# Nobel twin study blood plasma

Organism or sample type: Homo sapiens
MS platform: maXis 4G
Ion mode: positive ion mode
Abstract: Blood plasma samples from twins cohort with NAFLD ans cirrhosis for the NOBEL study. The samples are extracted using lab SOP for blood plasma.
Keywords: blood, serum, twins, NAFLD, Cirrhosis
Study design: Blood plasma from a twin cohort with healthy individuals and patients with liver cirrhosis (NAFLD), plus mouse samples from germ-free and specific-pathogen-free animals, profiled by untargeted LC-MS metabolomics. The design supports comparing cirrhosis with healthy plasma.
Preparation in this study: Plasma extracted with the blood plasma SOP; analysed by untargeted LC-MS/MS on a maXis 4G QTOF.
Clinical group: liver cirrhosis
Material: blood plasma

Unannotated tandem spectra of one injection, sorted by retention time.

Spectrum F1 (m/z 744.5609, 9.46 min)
[(744.566 28); (185.076 5); (184.073 100); (125.001 7)]

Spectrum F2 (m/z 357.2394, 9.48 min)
[(357.243 100); (355.266 10); (355.221 16); (337.133 2); (335.830 3); (270.182 3); (265.246 3); (199.143 3); (197.127 2); (185.133 3); (184.121 3); (184.075 7); (173.126 2); (149.021 4); (147.051 3); (131.084 5); (109.099 3); (79.014 3)]

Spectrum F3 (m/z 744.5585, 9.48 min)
[(744.559 19); (185.079 5); (184.072 100); (125.000 6)]

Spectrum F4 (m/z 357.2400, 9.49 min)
[(357.240 100); (355.223 15); (350.295 5); (339.296 5); (330.135 5); (252.912 5); (247.240 5); (239.141 5); (217.198 5); (201.156 4); (193.119 6); (185.076 6); (184.073 7); (169.101 5); (167.039 6); (117.960 5); (109.099 5); (105.071 7)]

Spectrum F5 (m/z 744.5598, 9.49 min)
[(744.563 19); (184.073 100); (124.998 8)]

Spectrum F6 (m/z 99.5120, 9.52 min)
[(99.511 72); (97.799 9); (97.008 91); (90.503 6); (88.003 100); (78.991 20)]

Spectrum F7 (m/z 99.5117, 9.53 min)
[(98.006 51); (97.010 100); (96.032 23); (88.002 41)]

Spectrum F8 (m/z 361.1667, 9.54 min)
[(361.168 100); (359.254 19); (359.166 27); (291.089 22); (263.056 27); (241.031 23); (229.036 29); (227.020 18); (223.025 20); (211.028 22); (209.084 18); (205.050 29); (203.013 26); (193.052 19); (180.994 20); (159.010 18); (153.996 22); (140.982 25)]

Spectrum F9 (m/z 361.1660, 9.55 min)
[(361.162 100); (359.247 26); (265.063 25); (261.115 39); (251.052 30); (247.104 24); (221.084 38); (219.007 25); (211.030 53); (207.069 25); (205.021 26); (195.070 23); (193.031 30); (193.002 33); (182.993 39); (180.979 24); (176.990 35); (140.983 29)]

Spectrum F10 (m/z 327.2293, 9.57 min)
[(327.230 100); (325.266 22); (325.216 9); (315.671 9); (314.178 10); (306.038 6); (303.934 7); (303.278 9); (284.157 8); (281.043 7); (263.897 6); (198.955 8); (191.169 7); (181.086 8); (160.003 8); (133.098 9); (95.016 7); (81.067 8)]

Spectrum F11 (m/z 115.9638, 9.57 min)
[(116.073 27); (115.963 100); (115.075 6); (114.957 7)]

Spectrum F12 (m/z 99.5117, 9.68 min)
[(98.010 52); (97.009 78); (89.000 81); (88.005 100)]

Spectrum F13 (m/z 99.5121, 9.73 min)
[(97.008 100); (96.008 17); (88.005 25); (87.003 17); (79.995 14); (76.935 14)]

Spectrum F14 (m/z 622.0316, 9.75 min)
[(622.027 100); (620.510 5); (541.011 5); (540.006 10); (497.278 4); (492.378 5); (489.357 4); (458.290 4); (377.129 4); (341.154 5); (339.090 5); (331.951 7); (289.938 5); (282.993 4); (212.914 5); (204.972 4); (184.074 8); (140.006 4)]

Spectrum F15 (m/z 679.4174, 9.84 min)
[(679.420 100); (677.406 12); (574.439 1); (565.365 1); (547.314 1); (512.827 1); (481.302 1); (461.220 1); (377.236 1); (332.057 1); (323.165 1); (301.170 1); (279.234 1); (266.926 1); (249.159 1); (220.181 1); (219.170 1); (184.071 1)]

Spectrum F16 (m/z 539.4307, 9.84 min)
[(537.417 69); (536.401 72); (522.422 67); (521.423 81); (520.399 56); (519.403 100); (503.400 46); (501.388 65); (391.368 67); (245.225 71); (223.177 45); (184.072 64); (181.099 47); (147.116 52); (125.093 48); (113.060 69); (109.098 46); (95.085 44)]

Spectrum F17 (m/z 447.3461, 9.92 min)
[(447.348 100); (445.326 83); (440.755 16); (431.350 28); (430.336 21); (429.336 43); (411.327 39); (369.304 27); (357.659 14); (279.231 15); (235.175 18); (229.043 18); (226.026 18); (185.071 14); (184.076 23); (161.066 17); (119.088 22); (109.100 15)]

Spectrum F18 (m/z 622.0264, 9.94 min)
[(622.030 100); (620.512 5); (620.448 7); (619.442 12); (540.012 5); (456.741 4); (411.258 4); (393.973 4); (352.943 4); (329.952 5); (279.241 5); (274.932 10); (269.104 4); (250.910 4); (248.984 5); (248.914 5); (228.909 5); (212.913 6)]

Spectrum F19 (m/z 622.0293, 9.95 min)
[(622.028 100); (619.559 6); (619.444 6); (601.539 4); (583.400 6); (579.358 5); (558.027 4); (540.009 6); (479.316 4); (475.996 8); (455.991 5); (405.277 4); (363.188 4); (332.945 4); (274.928 5); (270.929 5); (184.072 14); (169.087 4)]

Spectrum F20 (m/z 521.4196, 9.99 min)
[(521.423 43); (519.397 67); (518.389 24); (503.411 100); (501.395 76); (467.387 37); (465.370 25); (405.288 26); (391.360 27); (223.165 25); (221.152 33); (184.077 61); (151.150 24); (147.081 25); (133.102 29); (125.093 24); (109.098 26); (81.069 29)]

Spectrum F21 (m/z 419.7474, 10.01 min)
[(405.336 15); (403.321 26); (363.155 23); (361.169 40); (305.247 17); (249.040 26); (231.010 16); (205.158 15); (199.000 23); (184.073 100); (182.996 20); (177.124 17); (169.997 16); (163.014 27); (154.962 21); (142.980 17); (124.999 35); (86.094 27)]

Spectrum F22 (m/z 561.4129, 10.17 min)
[(561.414 100); (559.406 6); (559.127 3); (558.387 6); (543.405 2); (528.318 2); (523.311 2); (519.440 2); (482.387 2); (429.885 2); (428.462 2); (422.374 2); (410.757 2); (339.247 2); (245.238 2); (215.020 2); (165.090 2); (95.083 2)]

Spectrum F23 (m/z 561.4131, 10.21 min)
[(561.414 100); (559.859 1); (559.484 1); (559.392 4); (559.133 2); (558.389 1); (543.399 1); (525.315 1); (349.732 1); (337.234 2); (337.204 1); (310.154 1); (299.246 1); (258.231 1); (217.027 1); (199.026 1); (159.118 1); (121.067 1)]

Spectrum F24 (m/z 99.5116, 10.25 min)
[(97.009 100); (93.894 4); (88.005 41); (78.998 21)]

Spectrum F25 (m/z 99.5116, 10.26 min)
[(97.008 100); (88.003 49); (79.997 15); (78.995 4)]

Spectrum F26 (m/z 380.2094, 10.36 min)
[(360.187 11); (359.181 20); (358.199 14); (357.194 100); (341.176 23); (339.180 32); (337.172 17); (336.155 13); (217.032 15); (203.017 16); (189.006 27); (185.002 22); (184.071 18); (181.051 16); (174.990 24); (170.990 19); (152.995 17); (145.019 14)]

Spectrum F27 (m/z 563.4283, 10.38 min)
[(563.427 100); (561.414 16); (560.412 3); (341.256 4); (340.253 12); (339.249 57); (281.174 3); (247.167 7)]

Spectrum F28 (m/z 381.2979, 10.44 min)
[(381.299 100); (379.203 4); (361.194 3); (360.195 4); (359.196 8); (357.192 16); (341.178 16); (340.189 3); (339.183 13); (255.089 4); (255.069 4); (250.124 3); (224.135 4); (223.102 4); (211.024 3); (183.032 6); (159.010 5); (143.001 5)]

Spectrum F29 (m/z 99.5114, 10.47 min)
[(97.007 100); (89.001 13); (88.003 50); (83.996 13); (79.997 17); (78.998 20); (76.934 14)]

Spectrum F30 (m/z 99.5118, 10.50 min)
[(98.005 52); (97.008 100); (89.001 20); (88.002 23)]

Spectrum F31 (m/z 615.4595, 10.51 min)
[(615.461 100); (613.446 42); (612.429 4); (599.487 4); (402.351 2); (334.233 2); (318.238 2); (299.257 4); (293.163 2); (290.930 2); (279.229 2); (277.216 2); (235.119 3); (221.114 3); (184.076 3); (173.134 2); (142.053 2); (123.114 3)]

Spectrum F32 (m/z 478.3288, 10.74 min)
[(478.331 100); (476.312 18); (475.390 19); (467.730 20); (460.388 16); (457.390 20); (445.368 25); (439.367 19); (427.108 15); (391.355 17); (226.080 17); (165.162 33); (121.099 25); (110.105 15); (109.065 19); (107.089 19); (101.057 16); (86.094 15)]

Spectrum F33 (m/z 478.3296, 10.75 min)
[(478.334 60); (476.384 40); (475.383 100); (470.152 17); (463.410 34); (459.371 23); (446.275 21); (440.297 19); (390.417 22); (341.152 17); (280.217 18); (217.160 19); (204.148 18); (159.116 19); (145.104 29); (139.154 21); (135.076 20); (79.048 19)]

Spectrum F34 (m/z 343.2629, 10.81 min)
[(343.264 100); (311.243 19); (301.219 14); (293.229 19); (269.227 14); (221.155 14); (201.165 19); (184.073 16); (173.132 13); (171.119 13); (167.109 12); (159.117 12); (133.102 19); (131.085 13); (119.085 21); (95.085 12); (93.066 12); (81.069 12)]

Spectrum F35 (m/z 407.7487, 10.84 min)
[(407.746 33); (340.160 17); (339.163 43); (338.170 29); (337.167 100); (335.153 13); (334.165 19); (203.020 17); (199.001 15); (189.007 20); (185.012 14); (184.073 72); (181.025 20); (179.008 13); (163.014 33); (143.003 16); (125.001 24); (86.095 75)]

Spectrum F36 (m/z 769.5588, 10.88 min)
[(758.572 7); (756.555 5); (627.535 13); (185.074 4); (184.073 100); (124.999 7)]

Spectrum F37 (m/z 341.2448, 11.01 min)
[(341.245 100); (339.163 11); (336.152 7); (323.699 4); (264.267 5); (261.884 5); (227.006 5); (212.986 5); (209.119 5); (192.960 4); (184.072 11); (180.862 5); (169.053 5); (147.117 5); (141.132 6); (133.102 5); (132.006 6); (125.134 5)]

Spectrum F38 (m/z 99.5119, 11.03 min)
[(97.010 100); (88.003 39); (78.999 72)]

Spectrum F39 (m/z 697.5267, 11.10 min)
[(697.534 100); (638.449 25); (516.475 8); (515.459 24); (515.381 5); (514.462 74); (474.458 9); (351.193 5); (335.151 6); (280.263 8); (203.034 6); (203.014 5); (193.029 6); (184.075 44); (146.981 13); (124.999 9); (86.094 8); (75.110 7)]

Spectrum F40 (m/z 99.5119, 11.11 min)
[(97.009 100); (88.004 88); (78.998 28)]

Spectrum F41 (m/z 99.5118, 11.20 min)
[(98.005 14); (97.008 100); (92.949 10); (88.004 77); (79.001 22)]

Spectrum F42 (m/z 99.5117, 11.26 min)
[(97.009 100); (88.004 82); (83.994 10); (78.999 27); (78.925 17)]

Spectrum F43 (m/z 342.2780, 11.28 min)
[(340.161 4); (313.257 9); (283.101 4); (263.257 10); (262.256 61); (258.168 4); (239.242 5); (219.216 5); (215.182 4); (185.074 4); (184.073 100); (181.129 5); (166.063 7); (137.096 4); (124.998 15); (97.100 5); (93.069 5); (86.098 6)]

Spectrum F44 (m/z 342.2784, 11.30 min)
[(322.699 7); (320.913 7); (285.264 6); (263.259 11); (263.110 6); (262.253 65); (211.149 6); (203.147 5); (201.126 6); (186.076 10); (185.074 5); (184.073 100); (184.021 8); (156.086 5); (124.999 11); (99.113 7); (91.053 6); (83.086 5)]

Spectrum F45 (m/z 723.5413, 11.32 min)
[(723.546 100); (721.588 6); (720.567 11); (665.474 9); (664.469 24); (580.535 4); (542.484 6); (541.476 22); (540.472 51); (500.483 4); (263.252 5); (184.074 88); (146.983 16); (115.076 4); (86.097 7)]

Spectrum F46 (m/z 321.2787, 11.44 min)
[(289.255 100); (260.819 49); (247.239 51); (237.178 51); (209.153 49); (162.136 59); (151.148 81); (143.105 55); (142.124 45); (121.105 46); (109.102 99); (109.083 47); (107.088 64); (96.089 47); (95.084 96); (83.085 72); (81.070 58); (80.058 54)]

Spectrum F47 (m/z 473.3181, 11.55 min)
[(473.318 56); (432.768 4); (418.264 9); (417.254 34); (375.935 4); (362.193 11); (361.191 100); (357.935 6); (356.748 5); (355.910 4); (319.332 5); (307.135 6); (305.131 59); (301.079 5); (250.067 4); (249.066 45); (153.003 4); (95.086 7)]

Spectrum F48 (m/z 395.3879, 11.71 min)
[(383.256 21); (382.749 22); (377.373 31); (359.373 10); (320.150 10); (288.142 10); (287.163 14); (280.136 10); (269.247 11); (250.254 10); (241.220 16); (233.221 12); (225.265 11); (184.074 100); (143.107 26); (113.131 11); (109.102 14); (97.097 14)]

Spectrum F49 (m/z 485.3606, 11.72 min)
[(485.359 100); (483.310 2); (480.329 2); (457.191 2); (443.816 1); (443.342 2); (433.243 2); (396.245 2); (387.868 2); (364.201 2); (355.786 2); (321.122 2); (290.918 2); (279.229 2); (205.014 2); (203.183 2); (184.078 1); (131.084 2)]

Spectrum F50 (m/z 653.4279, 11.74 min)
[(653.426 75); (651.411 15); (393.197 37); (392.202 9); (391.200 100); (389.179 21); (377.179 12); (375.179 14); (373.186 15); (371.178 18); (300.154 8); (201.040 10); (189.004 14); (185.010 9); (170.995 19); (167.035 9); (158.995 9); (157.021 8)]

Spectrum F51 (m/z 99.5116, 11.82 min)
[(97.010 100); (89.000 6); (88.003 65); (78.997 44)]

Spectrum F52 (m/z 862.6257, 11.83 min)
[(860.604 6); (845.612 7); (844.617 28); (807.563 8); (806.512 6); (602.520 5); (601.521 19); (538.520 7); (521.517 7); (520.506 36); (502.503 7); (422.853 6); (282.284 19); (265.268 18); (264.268 100); (262.051 8); (184.073 58); (146.982 6)]

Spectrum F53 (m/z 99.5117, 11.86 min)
[(98.003 25); (97.009 100); (88.004 72); (79.996 15); (78.998 91)]

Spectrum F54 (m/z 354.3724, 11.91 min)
[(354.374 100); (313.306 2); (299.061 1); (293.145 1); (286.292 1); (284.292 18); (284.256 1); (265.055 1); (264.271 2); (250.251 2); (231.138 1); (222.806 2); (219.197 1); (184.069 2); (144.136 2); (123.118 1); (115.964 1); (83.051 1)]

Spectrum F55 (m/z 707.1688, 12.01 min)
[(707.169 81); (705.581 7); (704.583 10); (703.576 11); (431.081 5); (375.081 4); (373.099 9); (372.094 5); (371.107 4); (357.078 7); (355.071 7); (287.013 5); (223.064 8); (186.081 4); (185.073 4); (184.073 100); (124.999 6)]

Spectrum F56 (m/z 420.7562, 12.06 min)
[(420.761 26); (365.170 28); (363.181 77); (339.167 27); (338.168 23); (337.169 23); (229.042 34); (191.002 32); (189.005 41); (184.072 100); (181.025 22); (174.985 21); (170.995 35); (163.016 72); (153.021 20); (144.977 22); (124.999 86); (86.095 63)]

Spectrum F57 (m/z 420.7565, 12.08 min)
[(420.760 21); (365.178 16); (364.181 17); (363.183 47); (339.164 21); (337.169 100); (267.084 37); (231.030 17); (203.020 14); (189.006 20); (185.075 14); (185.009 24); (184.075 71); (170.996 23); (163.014 33); (156.976 15); (109.108 17); (86.097 39)]

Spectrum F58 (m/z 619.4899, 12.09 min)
[(619.495 100); (617.563 3); (617.478 16); (540.012 3); (478.352 3); (477.994 4); (395.965 4); (341.255 4); (340.257 11); (339.248 64); (313.332 3); (269.938 3); (245.937 7); (243.938 3); (230.978 4); (221.934 3); (192.192 3); (137.134 4)]

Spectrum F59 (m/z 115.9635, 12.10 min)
[(115.964 100); (92.947 5)]

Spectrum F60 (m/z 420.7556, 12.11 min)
[(420.751 52); (419.253 34); (363.190 19); (339.176 20); (337.160 22); (199.030 23); (189.005 31); (184.072 100); (174.991 40); (170.996 18); (167.012 26); (163.017 23); (157.016 24); (149.019 26); (141.009 19); (124.998 31); (104.104 20); (86.096 58)]

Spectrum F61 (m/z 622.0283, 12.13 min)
[(622.030 92); (620.492 64); (619.493 100); (618.495 10); (618.439 5); (558.020 8); (540.009 16); (413.975 6); (393.980 8); (377.753 5); (351.963 7); (340.257 16); (339.247 58); (337.229 5); (329.958 7); (296.227 7); (267.945 7); (111.121 6)]

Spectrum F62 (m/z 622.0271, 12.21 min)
[(622.029 100); (620.496 29); (619.489 57); (619.364 5); (618.469 10); (606.541 4); (575.373 5); (512.041 6); (455.989 5); (393.970 5); (339.244 10); (337.231 5); (327.282 5); (287.948 6); (279.244 5); (267.940 7); (239.092 5); (184.074 5)]

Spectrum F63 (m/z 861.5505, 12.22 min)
[(749.434 24); (731.423 24); (693.362 41); (675.347 22); (637.304 29); (619.293 22); (581.243 30); (528.300 22); (527.304 80); (472.242 26); (471.238 84); (416.177 21); (415.171 77); (219.175 25); (205.123 16); (184.072 100); (163.112 57); (149.057 17)]

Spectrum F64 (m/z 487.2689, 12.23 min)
[(487.274 100); (485.400 26); (479.749 18); (365.028 9); (357.188 10); (336.117 10); (304.063 13); (292.060 13); (286.067 9); (280.040 9); (260.168 9); (259.178 11); (220.183 15); (219.171 28); (188.086 11); (163.019 10); (155.112 12); (137.135 10)]

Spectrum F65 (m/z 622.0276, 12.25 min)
[(622.029 100); (620.496 33); (620.432 9); (619.489 36); (619.390 5); (618.479 21); (575.509 6); (540.009 28); (339.253 21); (339.207 7); (267.938 9); (250.915 5); (229.921 11); (211.929 5); (189.158 7); (186.961 7); (184.069 5); (109.103 5)]

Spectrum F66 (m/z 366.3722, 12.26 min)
[(366.373 100); (357.301 7); (349.346 9); (347.169 8); (331.339 7); (325.094 6); (266.260 6); (264.269 12); (251.130 6); (199.144 8); (197.148 5); (184.071 14); (157.100 7); (125.134 5); (121.952 7); (109.100 11); (83.087 7); (79.055 11)]

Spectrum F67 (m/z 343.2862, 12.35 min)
[(343.288 17); (327.215 4); (265.258 11); (264.267 68); (262.915 4); (256.267 8); (253.905 4); (217.187 5); (215.890 5); (209.078 6); (185.076 9); (184.074 100); (141.092 4); (133.100 5); (125.000 9); (109.098 9); (86.094 17)]

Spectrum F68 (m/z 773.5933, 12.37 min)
[(773.591 6); (770.599 13); (769.593 19); (185.077 12); (184.073 100); (124.999 8)]

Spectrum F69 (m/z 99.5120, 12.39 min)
[(98.006 16); (97.081 4); (97.009 100); (89.000 28); (88.004 87); (83.999 12); (78.998 26)]

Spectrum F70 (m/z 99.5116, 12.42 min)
[(98.006 25); (97.009 66); (89.000 13); (88.003 100); (82.065 10); (78.999 12)]

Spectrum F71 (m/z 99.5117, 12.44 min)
[(98.006 13); (97.009 100); (89.004 18); (88.004 67); (83.996 14); (79.998 13)]

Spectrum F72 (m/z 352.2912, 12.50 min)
[(343.789 7); (343.285 12); (265.274 12); (264.270 62); (256.264 5); (236.237 7); (185.077 8); (184.074 100); (125.000 8); (86.096 7)]

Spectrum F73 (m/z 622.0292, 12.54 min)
[(622.029 100); (619.587 5); (619.484 6); (558.004 7); (540.011 11); (477.996 9); (475.988 8); (373.962 5); (311.947 7); (309.952 7); (290.930 8); (287.941 8); (269.935 6); (227.925 8); (205.207 4); (177.117 5); (147.079 5); (83.047 5)]

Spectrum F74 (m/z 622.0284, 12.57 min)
[(622.027 100); (620.468 7); (619.487 19); (619.334 7); (618.476 6); (539.998 8); (477.992 10); (476.002 6); (413.980 6); (349.959 6); (343.215 9); (339.249 12); (331.948 9); (248.916 6); (247.934 5); (245.932 7); (227.923 11); (109.099 7)]
